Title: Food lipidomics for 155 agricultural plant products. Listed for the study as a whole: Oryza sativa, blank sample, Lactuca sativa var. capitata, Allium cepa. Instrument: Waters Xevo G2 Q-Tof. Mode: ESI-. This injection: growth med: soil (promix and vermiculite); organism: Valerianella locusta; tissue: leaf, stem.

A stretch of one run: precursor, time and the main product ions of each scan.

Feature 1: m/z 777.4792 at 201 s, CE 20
145.086 9
235.169 100
236.169 28
249.182 34
263.206 5
277.219 73
278.206 6
278.229 8
279.240 9
291.201 21
293.178 10
731.466 7

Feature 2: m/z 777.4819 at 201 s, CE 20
235.171 55
236.167 100
253.093 5
253.106 5
254.095 6
264.203 21
277.210 20
277.226 28
278.221 6
485.274 9
692.425 6
718.509 5

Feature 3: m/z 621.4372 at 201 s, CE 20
312.545 100

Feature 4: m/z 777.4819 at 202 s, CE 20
121.914 15
191.182 13
235.176 23
236.172 100
249.187 24
263.214 68
277.227 59
278.211 16
471.276 26
530.171 17
691.418 12

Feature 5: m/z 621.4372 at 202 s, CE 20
113.025 100

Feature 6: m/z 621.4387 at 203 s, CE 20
157.614 86
194.923 71
595.266 86
621.430 100

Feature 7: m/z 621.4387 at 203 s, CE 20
199.142 100

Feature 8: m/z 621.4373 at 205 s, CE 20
161.028 100

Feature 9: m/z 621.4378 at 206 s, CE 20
374.749 100

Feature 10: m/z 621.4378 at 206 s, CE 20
621.443 100

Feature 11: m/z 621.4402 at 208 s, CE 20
194.930 100

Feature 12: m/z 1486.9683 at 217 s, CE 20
255.229 3
277.218 5
741.474 10
742.474 5
743.487 100
744.493 17

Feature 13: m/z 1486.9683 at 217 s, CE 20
255.231 3
277.218 3
741.470 10
742.475 5
743.488 100
744.494 18
1486.950 2

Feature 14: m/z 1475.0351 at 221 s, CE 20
507.275 5
741.478 4
742.478 4
743.487 100
744.494 33
744.681 3
1475.045 10

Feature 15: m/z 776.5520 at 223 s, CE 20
271.245 51
730.529 100
731.540 57

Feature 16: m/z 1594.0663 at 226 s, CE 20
277.219 48
513.305 12
553.509 3
746.496 4
773.500 2
773.553 4
774.532 14
805.140 17
819.538 100
820.317 4
820.457 8
820.545 11
820.581 4
1352.861 4
1548.024 4
1549.093 7

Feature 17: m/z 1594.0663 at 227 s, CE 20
216.313 3
277.222 41
277.259 3
278.223 18
513.314 9
559.317 6
773.536 30
774.538 11
783.409 16
813.543 3
814.526 3
819.541 100
820.542 63
821.268 6
1359.823 3
1484.147 4
1548.052 3
1549.106 8

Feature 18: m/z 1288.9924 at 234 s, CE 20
253.229 2
255.235 2
483.279 15
484.285 3
719.492 100
720.500 36
721.502 7
1289.005 3

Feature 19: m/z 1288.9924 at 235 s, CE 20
483.280 26
484.287 4
708.288 3
719.491 100
720.496 32
721.499 21
1289.011 2

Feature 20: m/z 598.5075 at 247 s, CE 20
134.069 100

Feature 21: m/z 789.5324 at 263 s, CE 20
255.235 31
267.235 30
270.252 100
277.213 23
279.233 32
282.310 45
409.394 25
461.193 34
742.568 27

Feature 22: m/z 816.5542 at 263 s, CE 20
269.259 21
270.257 13
277.205 9
277.224 25
278.213 14
279.238 96
280.233 8
280.257 12
293.248 8
458.981 8
494.318 7
494.352 8
754.922 8
756.554 100
757.526 18
758.555 20
759.532 9
768.552 21

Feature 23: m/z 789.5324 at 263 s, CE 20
152.990 35
241.220 34
255.227 38
267.232 24
277.215 100
619.526 23
742.537 35

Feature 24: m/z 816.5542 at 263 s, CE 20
155.003 9
255.226 10
266.218 8
269.244 34
270.231 9
270.254 8
279.228 54
279.246 22
280.230 14
280.255 14
281.246 22
293.239 25
368.699 14
756.556 100
757.535 31
758.536 19
759.548 9
800.452 15

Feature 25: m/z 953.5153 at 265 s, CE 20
540.167 23
541.169 21
542.168 13
553.183 6
554.180 15
555.187 49
556.191 39
557.191 25
558.195 5
626.206 8
627.213 14
628.211 12
629.213 5
906.516 14
907.512 9
908.524 5
951.514 56
953.515 100

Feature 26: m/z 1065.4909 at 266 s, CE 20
100.934 14
158.975 100
159.142 8
159.971 21
159.984 8
435.286 7
553.169 7
661.116 14
679.129 6
711.110 10
711.150 19
712.146 8
713.141 11
989.424 9
1007.447 5
1008.451 7
1009.442 5
1065.492 38

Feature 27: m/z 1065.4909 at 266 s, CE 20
100.939 8
156.976 4
158.975 100
158.998 3
635.117 13
636.135 4
661.108 7
679.116 6
710.121 5
711.136 19
712.129 6
712.391 14
905.498 9
989.427 6
1007.444 12
1008.449 12
1009.469 29
1065.494 26

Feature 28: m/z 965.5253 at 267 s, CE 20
482.142 3
506.149 3
540.165 12
541.175 9
551.209 3
553.180 6
554.183 14
555.188 32
556.186 22
557.198 5
559.729 5
626.198 8
627.210 9
628.203 3
905.517 7
906.509 7
907.496 4
965.522 100

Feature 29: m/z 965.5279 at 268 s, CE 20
482.150 4
497.180 4
540.173 18
541.166 7
551.186 4
553.187 5
554.182 30
555.192 45
556.193 22
557.190 5
569.197 3
626.213 7
627.208 9
629.214 4
905.503 6
906.514 6
920.451 13
965.529 100

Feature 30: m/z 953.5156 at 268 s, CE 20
540.166 22
541.168 21
542.165 12
553.180 6
554.182 18
555.189 46
556.191 44
557.191 22
558.199 6
626.205 9
627.207 14
628.212 12
629.210 7
906.512 15
907.514 11
908.518 6
951.515 60
953.516 100
